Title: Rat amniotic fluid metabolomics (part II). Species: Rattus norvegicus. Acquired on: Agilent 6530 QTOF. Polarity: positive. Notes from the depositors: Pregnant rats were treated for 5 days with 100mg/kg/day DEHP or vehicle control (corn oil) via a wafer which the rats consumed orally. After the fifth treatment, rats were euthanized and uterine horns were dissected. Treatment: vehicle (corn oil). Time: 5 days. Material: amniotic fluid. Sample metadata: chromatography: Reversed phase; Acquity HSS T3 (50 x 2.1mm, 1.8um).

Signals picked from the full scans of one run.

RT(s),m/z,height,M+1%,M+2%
1630,146.958,2.2e3,-,-
1630,168.016,2.0e3,-,-
1631,929.756,2.2e3,-,-
1631,144.065,2.7e3,-,-
1631,178.950,2.2e3,-,-
1631,812.696,1.8e3,-,-
1632,425.825,2.7e3,80,-
1633,128.980,2.3e3,-,-
1633,170.991,2.0e3,-,-
1635,191.020,2.0e3,-,-
1635,272.947,3.8e3,-,-
1636,191.023,2.1e3,-,-
1636,185.111,4.8e3,-,-
1636,669.550,3.0e3,-,-
1636,976.745,1.8e3,64,-
1636,286.933,1.8e3,-,-
1637,270.936,2.6e3,-,-
1637,171.098,1.8e3,-,-
1638,143.028,3.2e3,-,-
1638,305.018,2.7e3,-,-
1639,147.953,3.4e3,-,-
1639,214.984,2.4e3,-,-
1639,395.224,1.8e3,-,-
1640,144.066,2.7e3,-,-
1640,158.996,2.6e3,-,-
1642,975.741,2.3e3,-,-
1642,127.957,8.5e3,-,-
1642,182.970,3.8e3,-,-
1642,239.151,1.8e3,-,-
1643,133.970,2.0e3,-,-
1644,229.942,3.0e3,-,-
1644,295.194,3.2e3,-,-
1645,127.965,8.0e3,-,-
1645,252.128,1.8e3,-,-
1645,855.735,1.8e3,-,-
1645,267.162,1.8e3,-,-
1647,147.951,3.5e3,-,-
1648,127.979,6.3e3,-,-
1648,191.022,2.2e3,-,-
1648,205.988,2.0e3,-,-
1649,304.261,3.2e3,-,-
1649,290.934,1.9e3,-,-
1649,146.958,2.2e3,-,-
1650,127.956,8.6e3,-,-
1650,270.933,2.3e3,-,-
1652,295.195,3.2e3,-,-
1653,672.601,6.1e3,-,-
1653,343.793,3.3e3,49,-
1653,344.292,1.8e3,-,-
1653,255.944,1.8e3,-,-
1653,182.972,3.3e3,-,-
1653,648.630,2.2e3,67,-
1654,669.546,5.4e3,-,-
1655,672.583,4.6e3,-,-
1655,146.955,2.1e3,-,-
1657,182.969,3.6e3,-,-
1657,323.227,2.0e3,-,-
1657,170.990,1.9e3,-,-
1658,100.962,1.9e3,-,-
1658,167.065,5.8e3,-,-
1659,318.951,2.0e3,-,-
1661,897.708,2.1e3,-,-
1661,144.065,2.8e3,-,-
1662,229.942,2.9e3,-,-
1663,128.981,2.5e3,-,-
1664,239.153,1.9e3,-,-
1664,188.976,4.1e3,-,-
1665,270.936,2.1e3,-,-
1665,170.988,1.8e3,-,-
1666,205.987,1.8e3,-,-
1666,838.685,2.9e3,-,-
1667,620.531,5.4e3,24,-
1668,837.681,5.8e3,-,-
1669,127.979,5.6e3,-,-
1669,896.715,1.9e3,-,-
1670,469.306,2.3e3,35,-
1671,337.233,1.8e3,-,-
1672,146.956,2.1e3,-,-
1673,128.979,2.2e3,-,-
1673,142.030,1.9e3,-,-
1673,670.606,5.4e3,-,-
1674,906.758,2.1e3,-,-
1674,185.114,4.3e3,-,-
1674,305.019,2.4e3,-,-
1675,272.949,3.3e3,-,-
1675,902.734,6.9e3,-,-
1675,669.546,3.1e3,-,-
1676,908.774,3.1e3,-,-
1676,144.065,2.5e3,-,-
1676,158.995,2.7e3,-,-
1677,169.081,2.2e3,-,-
1677,178.948,2.1e3,-,-
1677,170.990,2.0e3,-,-
1679,127.981,5.9e3,-,-
1679,142.032,1.9e3,-,-
1679,696.596,2.3e3,-,-
1679,171.098,2.0e3,-,-
1680,696.608,1.9e3,-,-
1681,158.997,2.3e3,-,-
1681,697.596,2.0e3,-,-
